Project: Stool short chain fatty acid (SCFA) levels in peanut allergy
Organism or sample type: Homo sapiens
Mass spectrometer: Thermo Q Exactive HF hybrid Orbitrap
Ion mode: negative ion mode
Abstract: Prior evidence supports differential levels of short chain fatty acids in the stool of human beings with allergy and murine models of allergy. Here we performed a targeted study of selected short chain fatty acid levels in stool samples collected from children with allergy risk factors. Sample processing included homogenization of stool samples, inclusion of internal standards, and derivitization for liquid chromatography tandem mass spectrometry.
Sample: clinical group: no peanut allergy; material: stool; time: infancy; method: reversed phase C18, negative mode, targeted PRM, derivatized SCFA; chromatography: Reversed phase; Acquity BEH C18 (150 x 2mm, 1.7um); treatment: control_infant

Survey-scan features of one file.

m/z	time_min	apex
222.8988	4.62	6.3e3
223.9018	4.63	2.9e4
339.1310	4.63	1.4e4
155.8732	4.63	9.5e3
156.9148	4.63	7.4e3
198.8078	4.63	7.9e3
266.8507	4.63	7.2e3
446.7660	4.63	6.8e3
215.9045	4.63	5.8e3
353.8570	4.64	1.1e4
242.8870	4.64	7.9e3
306.8589	4.64	6.2e3
154.8975	4.64	8.0e3
200.9975	4.64	6.9e3
355.8935	4.64	6.8e3
154.0136	4.64	6.8e3
312.8335	4.64	6.3e3
374.9067	4.65	6.9e3
315.8333	4.65	6.1e3
185.0271	4.65	9.6e3
172.8670	4.65	5.6e3
353.8567	4.66	1.5e4
205.8921	4.66	8.5e3
291.8746	4.66	7.8e3
261.8796	4.66	6.8e3
210.8338	4.66	7.2e3
199.8505	4.66	7.1e3
200.9326	4.66	6.3e3
157.9303	4.66	6.2e3
185.0813	4.66	5.7e3
191.0184	4.67	7.5e3
237.0351	4.67	6.9e3
372.9041	4.67	6.1e3
194.9324	4.67	7.8e3
227.9664	4.67	7.7e3
264.9093	4.67	7.6e3
276.8794	4.67	7.4e3
163.0392	4.67	7.3e3
298.9400	4.67	7.3e3
231.8630	4.67	6.5e3
174.8279	4.67	6.2e3
191.9303	4.68	7.3e3
305.9178	4.68	1.1e4
319.8875	4.68	7.5e3
257.0053	4.68	7.0e3
248.9185	4.68	7.0e3
174.8631	4.68	6.5e3
329.9372	4.68	5.8e3
289.8903	4.69	6.8e3
225.8457	4.69	6.6e3
166.8937	4.69	6.3e3
197.0425	4.69	5.7e3
253.9034	4.69	5.6e3
254.0781	4.69	8.7e3
163.0221	4.69	5.9e3
383.8569	4.70	6.8e3
355.8555	4.70	6.0e3
156.9243	4.70	5.6e3
342.8433	4.70	8.4e3
240.8705	4.70	7.4e3
254.9896	4.70	7.4e3
259.9095	4.70	6.8e3
318.8748	4.70	6.8e3
353.8553	4.71	9.4e3
267.9528	4.71	8.6e3
214.0482	4.71	8.1e3
236.9439	4.71	6.6e3
251.0146	4.71	5.6e3
239.1286	4.71	6.5e3
182.9879	4.71	5.9e3
181.1537	4.72	9.8e3
240.9105	4.72	6.8e3
377.8576	4.72	6.6e3
172.8671	4.72	6.5e3
300.0659	4.72	6.3e3
207.9854	4.72	1.0e4
194.9052	4.72	6.4e3
217.0125	4.72	5.8e3
186.8920	4.73	6.7e3
203.0556	4.73	1.5e4
492.8057	4.73	7.2e3
236.8572	4.73	7.1e3
207.7831	4.73	6.9e3
252.8834	4.73	6.7e3
336.8907	4.73	5.6e3
207.8773	4.74	1.5e4
266.8547	4.74	5.9e3
174.9140	4.74	8.8e3
174.8280	4.74	7.3e3
194.9325	4.74	6.7e3
243.8780	4.74	6.0e3
258.8189	4.75	8.8e3
197.0562	4.75	6.2e3
187.0381	4.75	6.1e3
289.9367	4.75	5.9e3
240.8705	4.75	5.9e3
369.8612	4.76	8.2e3
191.0184	4.76	7.9e3
309.9134	4.76	6.1e3
200.8894	4.76	6.6e3
253.9035	4.77	7.0e3
191.9297	4.77	6.8e3
221.0038	4.77	6.4e3
222.8988	4.77	5.9e3
285.9268	4.77	5.6e3
211.9178	4.77	8.4e3
236.8871	4.77	7.5e3
261.8796	4.77	6.7e3
372.9033	4.77	6.3e3
180.8612	4.78	5.8e3
264.8892	4.78	7.8e3
293.0892	4.78	7.7e3
161.9248	4.78	5.7e3
387.8341	4.79	6.2e3
276.9220	4.79	5.6e3
198.9220	4.80	1.3e4
326.0995	4.80	3.1e4
174.9288	4.80	7.0e3
200.9190	4.81	7.7e3
363.8694	4.81	7.2e3
202.9968	4.81	7.2e3
249.9637	4.81	6.3e3
224.0673	4.81	2.3e4
372.9037	4.81	6.6e3
188.9509	4.81	6.4e3
368.8897	4.81	6.1e3
172.8671	4.81	6.0e3
191.0183	4.81	7.6e3
154.8975	4.81	7.4e3
174.8631	4.81	7.3e3
230.9135	4.81	7.0e3
374.9067	4.82	6.2e3
287.0885	4.82	6.2e3
276.8794	4.82	5.8e3
273.8845	4.82	5.7e3
229.9009	4.82	5.6e3
318.8749	4.83	7.1e3
187.0064	4.83	6.6e3
309.1205	4.83	6.6e3
254.8920	4.83	6.2e3
174.9965	4.83	8.9e3
355.8936	4.83	6.8e3
259.9337	4.83	6.6e3
319.8876	4.83	6.0e3
369.9057	4.84	8.4e3
166.8937	4.84	7.9e3
205.8919	4.84	6.5e3
175.9679	4.84	6.1e3
169.0498	4.84	5.9e3
253.8267	4.84	9.6e3
155.8732	4.84	7.8e3
172.9572	4.84	7.1e3
240.9106	4.84	8.1e3
174.8280	4.84	7.4e3
157.9303	4.84	7.4e3
259.9095	4.84	6.1e3
248.8998	4.85	6.8e3
311.8749	4.85	6.8e3
334.8807	4.85	6.6e3
236.9440	4.85	6.4e3
207.8895	4.85	6.3e3
199.9357	4.85	6.1e3
375.8624	4.85	6.1e3
258.8190	4.85	7.9e3
256.8219	4.85	7.8e3
315.1101	4.85	6.7e3
225.0616	4.85	5.6e3
252.8834	4.86	6.1e3
291.8746	4.86	7.2e3
255.9182	4.86	7.1e3
353.8567	4.87	1.0e4
191.0191	4.87	6.8e3
265.9507	4.87	6.8e3
188.9069	4.87	5.9e3
174.8280	4.87	6.3e3
276.8794	4.87	5.9e3
368.8898	4.87	5.7e3
191.9310	4.88	7.7e3
182.9879	4.88	6.2e3
416.8469	4.88	6.1e3
242.8870	4.88	6.0e3
445.8316	4.88	5.7e3
308.9162	4.88	6.9e3
175.8865	4.89	7.5e3
252.9954	4.89	6.0e3
207.8778	4.89	1.5e4
492.8057	4.89	6.5e3
174.8281	4.90	8.8e3
162.9326	4.90	5.6e3
175.9410	4.90	7.2e3
195.9270	4.90	6.6e3
351.9007	4.91	7.4e3
266.8507	4.91	5.8e3
333.8981	4.91	9.5e3
354.8580	4.91	6.5e3
353.8566	4.92	1.0e4
263.8493	4.92	6.9e3
222.9108	4.93	7.2e3
372.9037	4.93	6.8e3
452.9230	4.93	6.4e3
